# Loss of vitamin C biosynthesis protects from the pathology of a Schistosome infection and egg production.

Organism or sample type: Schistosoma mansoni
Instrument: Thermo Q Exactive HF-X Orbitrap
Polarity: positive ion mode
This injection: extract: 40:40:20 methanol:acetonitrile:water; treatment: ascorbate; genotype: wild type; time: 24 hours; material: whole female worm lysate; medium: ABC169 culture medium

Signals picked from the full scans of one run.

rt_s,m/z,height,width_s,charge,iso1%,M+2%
607,309.165,2.4e5,8,-,-,-
607,635.140,2.2e5,6,-,-,-
607,669.077,1.6e5,10,-,-,-
607,442.964,1.1e5,6,-,-,-
607,238.037,1.0e5,7,-,-,-
607,448.971,9.5e4,8,-,-,-
607,87.055,8.2e4,24,-,-,-
607,171.076,7.5e4,10,-,-,-
607,333.168,7.3e4,15,-,-,-
607,450.017,6.6e4,9,-,-,-
607,77.079,5.7e4,13,-,-,-
607,144.047,5.4e4,16,-,-,-
607,136.087,5.3e4,17,-,-,-
607,134.044,5.2e4,16,-,-,-
607,75.100,5.1e4,13,-,-,-
607,675.282,4.9e4,10,-,-,-
609,104.107,7.7e5,10,-,-,-
609,250.050,6.9e5,14,-,-,-
609,170.092,4.2e5,16,-,-,-
609,111.044,1.9e5,13,-,-,-
609,363.113,1.6e5,8,-,-,-
609,113.107,1.6e5,10,-,-,-
609,97.028,1.4e5,6,-,-,-
609,225.414,1.3e5,21,-,-,-
609,330.072,1.2e5,8,-,-,-
609,399.143,1.0e5,10,-,-,-
609,204.995,1.0e5,8,-,-,-
609,307.082,9.5e4,7,-,-,-
609,137.065,8.6e4,45,-,-,-
609,155.081,8.3e4,43,-,-,-
609,331.044,8.0e4,16,-,-,-
609,159.076,7.9e4,16,-,-,-
609,200.128,7.0e4,9,-,-,-
609,149.071,6.8e4,8,-,-,-
609,215.102,5.2e4,20,-,-,-
610,234.076,7.4e5,16,-,-,-
610,556.136,2.4e5,10,-,-,-
610,471.217,1.5e5,7,-,-,-
610,159.112,1.2e5,40,-,-,-
610,158.081,1.2e5,13,-,-,-
610,212.039,1.1e5,9,-,-,-
610,212.102,1.0e5,8,-,-,-
610,239.148,7.7e4,7,-,-,-
610,164.091,7.3e4,67,-,-,-
610,72.081,6.2e4,8,-,-,-
610,94.929,5.8e4,15,-,-,-
610,810.598,5.2e4,16,-,-,-
610,151.096,3.9e4,9,-,-,-
611,76.076,2.2e6,12,-,-,-
611,110.060,2.2e5,23,-,-,-
611,112.075,8.8e4,9,-,-,-
611,103.086,5.5e4,20,-,-,-
611,356.069,4.5e4,12,-,-,-
612,466.012,1.8e5,12,-,-,-
612,138.055,1.6e5,17,-,-,-
612,212.152,1.2e5,13,-,-,-
612,124.039,1.2e5,21,-,-,-
612,202.107,1.1e5,53,-,-,-
612,143.081,8.7e4,13,-,-,-
612,346.046,4.4e4,15,-,-,-
613,258.109,2.4e6,5,-,-,-
613,130.050,1.6e6,5,-,-,-
613,132.076,1.3e6,5,-,-,-
613,239.105,4.6e5,5,-,-,-
613,156.080,2.2e5,14,-,-,-
613,112.050,1.8e5,18,-,-,-
613,81.045,1.4e5,21,-,-,-
613,78.956,1.2e5,15,-,-,-
613,168.068,6.7e4,24,-,-,-
613,116.094,6.0e4,43,-,-,-
613,99.091,5.6e4,20,-,-,-
613,155.154,4.7e4,15,-,-,-
614,444.030,1.3e6,12,1,9,-
614,157.080,1.1e6,16,-,-,-
614,404.024,8.7e5,12,1,12,-
614,590.087,4.2e5,12,-,-,-
614,426.005,2.1e5,10,-,-,-
614,111.074,2.0e5,15,-,-,-
614,152.056,1.4e5,10,-,-,-
614,194.153,1.2e5,16,-,-,-
614,156.072,1.1e5,17,-,-,-
614,195.122,1.0e5,37,-,-,-
614,126.102,9.4e4,20,-,-,-
614,142.948,8.7e4,12,-,-,-
614,139.050,8.1e4,30,-,-,-
614,612.069,7.6e4,7,-,-,-
614,344.227,7.4e4,13,-,-,-
614,230.247,6.7e4,10,-,-,-
614,109.101,4.9e4,12,-,-,-
614,122.106,4.8e4,7,-,-,-
614,420.317,4.5e4,10,-,-,-
616,144.927,1.6e5,13,-,-,-
616,93.044,1.5e5,14,-,-,-
616,529.984,1.2e5,12,-,-,-
616,89.071,1.1e5,91,-,-,-
616,818.843,1.1e5,14,-,-,-
616,185.092,8.5e4,14,-,-,-
616,82.052,8.2e4,25,-,-,-
616,190.107,7.3e4,40,-,-,-
616,194.081,6.1e4,33,-,-,-
